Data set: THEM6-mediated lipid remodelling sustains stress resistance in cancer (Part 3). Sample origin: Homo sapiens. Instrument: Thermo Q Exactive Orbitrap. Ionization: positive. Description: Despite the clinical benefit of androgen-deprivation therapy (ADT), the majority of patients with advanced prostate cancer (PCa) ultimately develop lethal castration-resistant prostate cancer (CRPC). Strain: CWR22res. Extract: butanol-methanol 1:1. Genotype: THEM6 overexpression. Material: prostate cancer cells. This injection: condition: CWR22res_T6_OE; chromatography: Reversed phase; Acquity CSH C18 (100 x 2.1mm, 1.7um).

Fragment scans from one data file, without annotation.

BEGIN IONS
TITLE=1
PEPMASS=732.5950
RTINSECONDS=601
53.0187 5
91.0327 5
116.9577 7
133.0605 6
184.0724 45
239.2367 7
250.7881 6
313.2725 100
475.3226 9
513.8542 7
539.1746 7
709.4606 7
END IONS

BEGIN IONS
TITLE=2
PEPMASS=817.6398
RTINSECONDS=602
125.1565 8
184.0726 100
185.0760 32
186.0777 14
554.0679 10
END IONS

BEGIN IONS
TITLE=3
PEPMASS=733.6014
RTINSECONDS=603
61.0886 17
69.0055 16
111.9007 16
117.9606 17
184.0732 58
248.1529 22
295.0355 20
313.2733 100
314.2760 75
334.6735 18
366.6683 21
END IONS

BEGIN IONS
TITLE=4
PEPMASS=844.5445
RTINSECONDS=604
69.9378 2
81.0697 4
82.9404 2
83.0852 2
95.0853 6
102.9146 2
109.1010 3
121.1003 4
192.0539 2
267.2697 3
324.9154 2
341.3026 3
383.3067 3
464.7084 2
605.4553 4
605.5484 65
659.5952 100
END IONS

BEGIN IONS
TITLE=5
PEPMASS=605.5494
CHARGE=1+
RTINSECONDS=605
116.0105 89
142.8886 57
177.2241 67
263.1606 65
306.3532 63
326.7965 73
464.1863 62
552.6497 75
605.5448 100
END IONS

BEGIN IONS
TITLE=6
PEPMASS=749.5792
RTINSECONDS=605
60.9327 1
86.0958 2
95.0856 1
163.0777 1
184.0728 100
184.0970 2
185.0764 13
229.9643 1
233.9374 1
344.3720 1
606.5518 7
607.5557 7
608.5585 37
END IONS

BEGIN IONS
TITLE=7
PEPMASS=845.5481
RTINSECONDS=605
495.3052 4
515.3687 4
605.5478 8
606.4628 4
606.5521 100
659.5928 5
660.5988 79
END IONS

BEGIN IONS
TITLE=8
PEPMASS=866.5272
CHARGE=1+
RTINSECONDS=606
68.8862 13
72.0195 14
164.0075 56
184.0729 37
207.9975 28
363.2546 18
591.3323 17
627.5299 38
725.5034 24
768.5513 100
782.8687 16
END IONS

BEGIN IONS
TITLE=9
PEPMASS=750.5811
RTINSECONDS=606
122.0385 4
155.9689 4
184.0729 100
185.0768 23
186.0770 12
341.7110 5
410.3710 5
607.5529 12
608.5488 6
609.5596 29
END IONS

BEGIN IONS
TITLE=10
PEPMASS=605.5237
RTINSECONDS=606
54.3305 45
61.4975 47
62.4160 46
91.2928 100
98.8459 51
131.5548 51
144.2948 59
177.7119 59
408.5069 63
504.4309 72
537.2967 67
END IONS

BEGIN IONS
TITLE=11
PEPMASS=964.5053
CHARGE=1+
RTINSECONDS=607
142.9310 20
423.4232 22
448.8195 25
768.5485 100
END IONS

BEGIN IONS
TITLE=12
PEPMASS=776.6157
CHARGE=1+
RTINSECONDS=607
184.0728 100
776.6135 7
END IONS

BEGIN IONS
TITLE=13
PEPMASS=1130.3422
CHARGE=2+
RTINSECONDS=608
164.0079 14
179.8914 12
196.1341 14
199.5818 13
280.8396 16
287.8779 13
443.3961 18
605.5484 100
606.5556 53
768.5516 64
769.5559 36
1660.3920 25
1709.3201 24
2164.4482 27
END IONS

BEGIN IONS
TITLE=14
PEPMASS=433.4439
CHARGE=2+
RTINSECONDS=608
62.4554 6
63.9203 6
70.2446 6
91.2938 10
120.9776 6
122.6167 7
129.6916 6
131.7955 7
157.3911 6
169.5622 6
205.0208 7
268.2984 12
312.2887 9
332.8875 8
341.3518 18
433.4413 100
543.4193 8
END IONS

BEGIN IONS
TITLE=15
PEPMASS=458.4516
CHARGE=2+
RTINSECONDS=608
70.0974 8
81.0697 14
133.0065 9
156.0329 9
162.0876 10
268.2978 16
282.9026 9
334.7487 9
341.3516 40
362.3026 14
458.4510 100
813.8237 12
891.2159 12
END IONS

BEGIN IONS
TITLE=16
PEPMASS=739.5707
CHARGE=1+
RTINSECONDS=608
60.9430 2
113.9540 2
275.2675 2
310.1827 2
399.4214 2
655.9463 2
739.5667 100
END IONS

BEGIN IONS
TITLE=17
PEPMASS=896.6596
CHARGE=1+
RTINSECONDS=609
65.2398 18
91.2936 30
105.0406 18
161.6010 15
168.7767 25
190.6412 17
322.4236 20
357.1304 19
619.5986 100
END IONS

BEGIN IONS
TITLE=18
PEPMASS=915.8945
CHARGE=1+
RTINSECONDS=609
337.7204 43
341.3516 100
594.4703 43
596.6981 40
629.5931 83
END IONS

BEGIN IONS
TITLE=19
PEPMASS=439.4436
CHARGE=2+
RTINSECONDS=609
63.6815 9
76.0280 7
76.8349 7
80.3913 9
83.5099 8
129.2891 8
154.0503 9
163.4722 8
238.3027 11
255.1564 8
324.2881 12
439.4425 100
524.2542 10
END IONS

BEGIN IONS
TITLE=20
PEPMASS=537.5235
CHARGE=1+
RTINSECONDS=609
71.0853 86
93.8985 65
263.7032 68
275.3212 82
435.4039 79
537.5269 100
END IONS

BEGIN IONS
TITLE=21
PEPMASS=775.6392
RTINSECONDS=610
59.0606 53
157.8602 3
184.0728 100
185.0763 15
314.0149 4
364.7632 3
582.5384 4
620.0828 4
634.5721 7
775.6320 7
END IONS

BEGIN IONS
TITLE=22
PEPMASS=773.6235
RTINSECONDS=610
67.0549 2
81.0694 3
87.1118 2
101.9969 2
109.8895 2
146.8110 2
184.0727 84
185.0765 10
203.8049 3
263.9249 3
297.0658 2
631.5649 5
632.5671 100
773.6262 6
END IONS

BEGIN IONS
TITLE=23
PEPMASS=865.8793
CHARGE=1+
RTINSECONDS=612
197.1335 43
341.3513 100
352.9759 56
579.5802 100
600.5159 61
674.9706 57
END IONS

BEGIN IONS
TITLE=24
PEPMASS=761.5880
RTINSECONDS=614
89.0067 3
109.8741 3
123.8848 3
173.1189 3
184.0727 100
185.0763 14
303.7323 3
306.1264 4
313.2733 27
314.2752 23
339.2879 8
340.2911 7
542.7665 4
564.5402 30
END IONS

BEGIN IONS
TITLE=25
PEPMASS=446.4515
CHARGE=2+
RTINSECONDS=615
78.9271 6
79.4637 6
91.2954 12
102.4459 7
104.6512 8
152.7534 7
155.3382 7
238.5985 7
268.2971 11
314.3282 8
338.3043 10
341.3491 11
364.8305 8
446.4497 100
738.5897 8
END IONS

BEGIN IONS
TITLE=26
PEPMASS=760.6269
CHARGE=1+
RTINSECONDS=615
57.0336 3
57.0698 2
70.8954 2
71.0854 3
75.0438 2
85.1011 3
97.1010 3
133.0326 2
184.0727 100
211.7495 2
280.2242 2
313.2725 29
332.3774 2
339.2884 28
563.5387 30
619.5680 3
END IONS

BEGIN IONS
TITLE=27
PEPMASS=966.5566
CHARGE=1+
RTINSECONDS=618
78.0824 13
213.8343 14
402.4824 15
770.6001 100
END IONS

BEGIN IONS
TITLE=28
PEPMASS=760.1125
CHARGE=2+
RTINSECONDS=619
124.9998 2
146.9816 2
184.0490 2
184.0728 100
185.0761 4
313.2716 2
339.2876 5
563.5397 7
565.5563 2
566.5588 2
619.5641 18
711.5278 12
712.5314 12
748.6152 9
749.6193 11
770.6022 19
771.1196 2
771.6036 20
772.6033 2
1052.6964 1
1230.3470 2
1250.5939 1
END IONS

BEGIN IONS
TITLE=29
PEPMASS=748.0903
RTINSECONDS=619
86.0961 1
184.0727 100
END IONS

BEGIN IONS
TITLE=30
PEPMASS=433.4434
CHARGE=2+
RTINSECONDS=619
73.7858 2
83.2665 2
89.0419 2
91.2935 4
135.6901 2
168.2879 2
248.6441 2
268.2991 11
296.8106 4
312.2886 14
314.3272 5
341.3525 10
385.9187 2
424.4378 4
424.9367 7
425.4262 3
433.4424 100
447.7067 2
554.5977 3
648.4050 2
676.2432 2
857.7667 2
END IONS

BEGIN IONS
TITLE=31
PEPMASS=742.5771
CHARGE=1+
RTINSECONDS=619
68.0355 81
104.9813 86
204.8721 96
282.0888 84
411.6604 99
645.7643 93
689.9456 100
END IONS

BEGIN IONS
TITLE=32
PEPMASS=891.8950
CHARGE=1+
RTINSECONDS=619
82.9600 14
130.8910 15
195.9677 14
280.1892 16
341.3501 100
406.0370 16
488.5831 16
582.1778 17
605.5980 79
END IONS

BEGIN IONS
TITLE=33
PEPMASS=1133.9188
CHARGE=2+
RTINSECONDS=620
184.0727 100
205.6874 14
269.2645 16
429.0254 21
534.4039 20
575.1691 23
711.5343 25
748.6144 43
749.6249 24
770.6021 45
771.6046 37
END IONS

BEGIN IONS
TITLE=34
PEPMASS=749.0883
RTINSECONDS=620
86.0961 1
184.0728 100
185.0764 7
END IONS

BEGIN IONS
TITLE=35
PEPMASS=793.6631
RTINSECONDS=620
70.0890 5
71.0605 6
184.0726 100
185.0769 14
253.9094 7
460.4619 7
749.6099 17
END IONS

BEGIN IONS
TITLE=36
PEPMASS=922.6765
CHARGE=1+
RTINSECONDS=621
66.0197 22
82.0596 27
530.8526 33
581.1555 29
645.6141 100
760.0419 32
768.0484 35
771.7930 33
END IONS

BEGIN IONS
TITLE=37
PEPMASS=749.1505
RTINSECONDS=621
86.0961 1
184.0728 100
185.0764 11
END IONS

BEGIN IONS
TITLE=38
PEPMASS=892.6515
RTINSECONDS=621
79.1067 21
85.1190 22
168.0672 26
184.0723 44
210.0405 26
252.2701 27
264.2677 100
265.3176 29
341.3512 90
342.3537 67
377.7957 24
458.4366 37
525.7711 24
606.5956 100
632.6305 69
794.6814 58
END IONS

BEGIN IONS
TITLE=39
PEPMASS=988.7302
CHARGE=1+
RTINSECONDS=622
68.9366 35
72.0789 29
74.0989 28
264.2670 99
628.6005 38
646.6149 100
END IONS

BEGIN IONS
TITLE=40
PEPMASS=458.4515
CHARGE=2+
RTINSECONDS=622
65.3795 24
79.8115 21
82.9426 19
161.5095 22
164.9299 31
189.8182 25
259.8948 24
262.9060 100
299.3504 23
341.3517 72
362.3037 27
458.4493 97
900.8992 27
END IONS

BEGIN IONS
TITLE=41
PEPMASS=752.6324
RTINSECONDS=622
70.0245 6
122.1621 6
184.0725 100
185.0762 74
186.0773 61
187.0804 20
262.9061 13
288.9129 7
300.3456 9
495.4550 8
559.1860 8
752.6251 20
END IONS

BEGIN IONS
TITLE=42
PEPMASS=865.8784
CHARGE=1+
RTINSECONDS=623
65.0392 9
334.1390 10
341.3510 100
407.6808 11
443.0010 12
579.5797 100
865.8689 43
END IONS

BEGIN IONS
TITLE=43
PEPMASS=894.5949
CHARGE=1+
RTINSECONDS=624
64.0258 14
86.0962 23
100.1363 14
146.9810 18
164.8831 16
188.9629 16
737.5392 72
796.6191 100
END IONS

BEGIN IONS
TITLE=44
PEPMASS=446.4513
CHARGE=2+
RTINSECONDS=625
69.0697 3
74.0599 2
91.2954 1
95.0851 1
268.2986 12
269.3028 1
283.8008 2
287.3036 2
296.8113 4
297.3105 3
305.8140 2
314.3275 7
314.8299 2
338.3037 15
339.3078 3
341.3515 12
342.3538 2
437.4445 5
437.9424 7
438.4393 3
446.4500 100
554.5949 3
END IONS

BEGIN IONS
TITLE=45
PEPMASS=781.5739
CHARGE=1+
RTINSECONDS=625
56.0569 7
116.0513 11
128.9817 9
151.8310 11
153.0845 11
621.8102 11
781.5811 100
END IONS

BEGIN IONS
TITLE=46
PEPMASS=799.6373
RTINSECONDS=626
86.0961 2
99.9740 2
119.8943 2
171.1635 2
184.0727 100
185.0762 9
475.8512 3
799.6312 7
END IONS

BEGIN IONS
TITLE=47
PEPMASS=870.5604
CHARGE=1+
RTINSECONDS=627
98.9485 24
112.8713 30
150.1939 30
263.1560 28
361.9044 35
378.8795 34
453.7574 31
506.4431 37
527.2734 28
549.9811 32
631.5565 100
721.6466 31
741.5381 31
END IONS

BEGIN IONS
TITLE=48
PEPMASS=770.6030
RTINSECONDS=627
146.9816 23
184.0737 23
198.8871 16
340.9263 14
465.2981 17
548.4694 15
565.5554 22
711.5246 100
770.5944 60
END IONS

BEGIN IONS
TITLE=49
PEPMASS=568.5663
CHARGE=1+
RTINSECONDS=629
61.9279 34
78.9064 32
82.0909 34
167.0222 45
284.2932 78
302.3053 87
425.3443 46
490.3988 47
550.5520 100
END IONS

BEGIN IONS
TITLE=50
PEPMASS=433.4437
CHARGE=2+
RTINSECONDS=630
71.0857 2
74.0601 1
85.1011 2
91.2942 2
220.5824 2
256.2635 2
268.2989 12
287.3065 2
296.8104 5
297.3111 2
305.8159 2
312.2886 15
314.3282 7
314.8290 4
341.3512 10
424.4350 8
424.9365 6
425.4310 4
433.4426 100
554.5934 2
559.9476 1
819.5504 1
END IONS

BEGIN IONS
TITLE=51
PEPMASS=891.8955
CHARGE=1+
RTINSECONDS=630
62.0383 5
123.0687 6
341.3513 100
468.4253 6
605.5949 66
765.5738 7
891.8920 54
END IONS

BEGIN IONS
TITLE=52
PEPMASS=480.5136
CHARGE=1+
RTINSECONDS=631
112.0682 5
218.8058 6
296.3103 6
480.5127 100
END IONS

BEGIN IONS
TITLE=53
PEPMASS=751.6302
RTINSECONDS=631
56.0562 6
142.0190 6
184.0727 100
185.0765 26
186.0769 32
248.2908 6
265.3148 6
299.1005 6
305.3459 7
322.8477 6
370.6745 7
736.9448 8
751.6221 10
END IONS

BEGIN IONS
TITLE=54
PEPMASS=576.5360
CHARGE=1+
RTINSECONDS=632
53.0018 73
64.9750 69
132.0828 83
251.8076 100
END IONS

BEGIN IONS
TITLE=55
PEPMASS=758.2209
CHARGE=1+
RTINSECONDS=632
73.0464 7
91.0570 8
149.0441 12
167.0549 20
184.0725 3
221.0828 8
225.0421 12
239.0938 23
281.0488 15
295.1017 6
299.0604 100
313.1119 2
341.0169 4
344.9748 4
355.0679 32
359.0268 41
369.1202 3
415.0353 27
429.0866 30
474.9984 3
503.1060 25
758.2122 3
END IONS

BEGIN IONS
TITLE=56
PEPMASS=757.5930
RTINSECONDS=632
73.0469 6
91.0572 7
149.0448 12
167.0548 17
221.0845 9
225.0432 12
239.0941 23
281.0488 14
299.0604 100
339.2864 14
340.2913 15
344.9764 5
355.0689 32
359.0274 38
367.3221 9
368.3246 12
391.2754 4
415.0344 30
418.3031 5
429.0864 41
503.1039 25
616.5722 9
END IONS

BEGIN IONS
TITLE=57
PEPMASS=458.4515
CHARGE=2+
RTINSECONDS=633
77.2602 14
89.2911 14
93.0320 14
103.4256 17
129.4398 14
135.4835 16
164.9292 20
177.7867 15
187.1019 16
262.9054 100
268.2986 22
284.6261 17
304.8245 17
341.3521 39
394.8434 19
449.4451 21
450.0780 16
458.4470 82
729.1821 19
END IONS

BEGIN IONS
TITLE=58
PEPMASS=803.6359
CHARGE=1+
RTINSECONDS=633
121.8466 6
184.0727 100
185.0757 31
186.0769 19
255.0053 7
298.0886 7
341.3057 9
342.3069 10
519.1379 7
627.0948 7
693.3458 8
719.6662 8
803.6407 10
END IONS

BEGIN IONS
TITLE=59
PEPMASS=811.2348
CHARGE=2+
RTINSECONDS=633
131.2706 11
133.8645 12
142.3632 12
154.1193 12
154.1329 13
226.7512 14
297.6012 17
339.2884 100
341.3514 54
366.0692 18
392.2941 26
589.5554 22
605.5986 28
659.5190 20
832.1524 22
891.8929 79
892.9053 46
1347.5039 27
1394.6287 25
END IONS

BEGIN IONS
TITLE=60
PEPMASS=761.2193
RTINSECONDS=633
73.0468 20
149.0444 21
167.0547 33
184.0726 88
239.0945 39
240.0950 20
299.0608 100
300.0612 92
301.0586 75
302.0591 39
356.0691 24
357.0667 21
359.0269 20
360.0278 31
361.0262 32
417.0336 28
418.0332 20
430.0866 26
431.0845 32
432.0842 28
506.1098 26
620.5693 44
END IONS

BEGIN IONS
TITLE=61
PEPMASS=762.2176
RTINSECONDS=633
184.0727 100
END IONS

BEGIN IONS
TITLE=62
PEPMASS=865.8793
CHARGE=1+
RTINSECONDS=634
83.0439 6
178.8385 6
273.9555 6
288.7429 6
312.2857 10
341.3101 10
341.3502 100
401.6956 7
481.2327 9
579.5811 71
865.8690 40
END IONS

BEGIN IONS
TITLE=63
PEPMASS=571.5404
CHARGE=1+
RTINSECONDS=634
79.0303 41
79.9971 45
190.0479 51
224.1628 58
231.7409 58
285.2402 100
286.2457 82
474.4105 69
536.5096 94
END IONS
